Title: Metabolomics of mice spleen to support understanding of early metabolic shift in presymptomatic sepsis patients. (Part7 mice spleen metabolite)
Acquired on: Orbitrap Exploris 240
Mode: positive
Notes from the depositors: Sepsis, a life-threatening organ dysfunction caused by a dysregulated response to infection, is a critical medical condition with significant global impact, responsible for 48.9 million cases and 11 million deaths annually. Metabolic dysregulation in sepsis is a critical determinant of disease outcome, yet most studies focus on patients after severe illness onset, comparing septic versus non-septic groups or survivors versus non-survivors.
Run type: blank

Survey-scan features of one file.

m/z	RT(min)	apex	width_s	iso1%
440.358	9.22	2.6e5	9	-
788.149	9.22	1.4e5	14	-
376.297	9.22	9.1e4	6	-
364.834	9.22	8.1e4	7	-
396.332	9.23	3.4e5	9	-
746.615	9.23	2.2e5	7	-
746.510	9.23	2.0e5	4	-
295.226	9.23	9.3e4	7	-
267.268	9.23	8.9e4	9	-
300.290	9.24	2.2e5	6	-
437.374	9.24	1.9e5	4	-
214.217	9.24	1.7e5	3	-
438.379	9.24	1.2e5	22	-
468.389	9.24	9.0e4	27	-
226.217	9.25	1.7e5	3	-
321.149	9.25	1.6e5	3	-
746.402	9.25	1.3e5	5	-
408.295	9.25	1.3e5	3	-
89.085	9.25	1.1e5	9	-
267.195	9.25	1.1e5	31	-
557.348	9.25	1.0e5	25	-
323.200	9.27	4.1e5	5	-
201.185	9.27	3.7e5	3	-
372.347	9.27	3.6e5	3	-
306.264	9.27	3.4e5	5	-
415.210	9.27	3.2e5	5	-
787.871	9.27	3.0e5	9	-
377.254	9.27	1.9e5	5	-
215.201	9.27	1.8e5	3	-
337.215	9.27	1.5e5	5	-
115.038	9.27	1.3e5	20	-
85.101	9.27	1.2e5	22	-
499.314	9.27	9.7e4	13	-
246.863	9.27	9.6e4	18	-
521.328	9.27	8.7e4	9	-
301.218	9.28	4.0e5	4	-
385.292	9.28	4.0e5	4	-
637.469	9.28	2.6e5	20	71
315.234	9.28	2.4e5	3	-
332.262	9.28	2.0e5	3	-
746.456	9.28	1.7e5	7	-
645.466	9.28	1.4e5	15	-
237.148	9.28	1.2e5	5	-
520.333	9.28	9.9e4	49	-
99.044	9.28	9.7e4	12	-
223.169	9.28	9.1e4	13	-
503.205	9.29	3.8e5	4	-
310.238	9.29	2.9e5	4	-
787.981	9.29	2.9e5	5	-
233.190	9.30	3.4e5	4	-
239.237	9.31	9.0e4	7	-
252.159	9.32	9.2e4	3	-
214.216	9.34	2.0e5	3	-
244.191	9.34	8.3e4	5	-
121.101	9.34	8.0e4	15	-
746.562	9.35	2.0e5	7	-
225.148	9.35	9.3e4	19	-
512.795	9.35	9.0e4	7	-
513.322	9.35	7.3e4	5	-
187.133	9.35	7.3e4	3	-
97.101	9.35	7.1e4	4	-
249.206	9.35	7.1e4	4	-
189.112	9.35	6.9e4	6	-
407.337	9.36	1.9e5	4	-
237.185	9.36	9.1e4	4	-
537.536	9.36	7.7e4	5	-
86.060	9.38	8.7e4	8	-
295.226	9.39	8.2e4	7	-
518.812	9.39	6.9e4	5	-
329.280	9.41	1.4e5	3	-
388.278	9.41	1.3e5	8	-
763.471	9.41	1.1e5	6	-
600.698	9.41	7.3e4	4	-
103.075	9.41	6.8e4	5	-
741.459	9.42	2.0e5	8	83
615.957	9.42	1.9e5	15	-
623.453	9.42	1.6e5	13	85
443.240	9.42	1.4e5	7	-
441.298	9.42	8.1e4	7	-
149.961	9.42	7.6e4	9	-
291.195	9.42	7.5e4	7	-
293.173	9.43	2.3e5	4	-
288.217	9.43	2.1e5	5	-
473.345	9.43	2.0e5	3	-
373.259	9.43	1.5e5	3	-
413.251	9.43	1.3e5	3	-
267.268	9.44	1.3e5	24	-
482.405	9.44	9.6e4	8	-
243.195	9.44	8.1e4	9	-
197.154	9.44	8.1e4	4	-
131.070	9.44	7.1e4	4	-
344.226	9.45	3.3e5	8	-
719.446	9.45	2.9e5	5	91
364.227	9.45	2.0e5	7	-
390.358	9.45	1.7e5	13	-
349.181	9.45	1.1e5	5	-
225.184	9.45	1.1e5	10	-
615.455	9.46	2.5e5	18	-
393.309	9.46	1.9e5	3	-
144.983	9.46	7.0e4	8	-
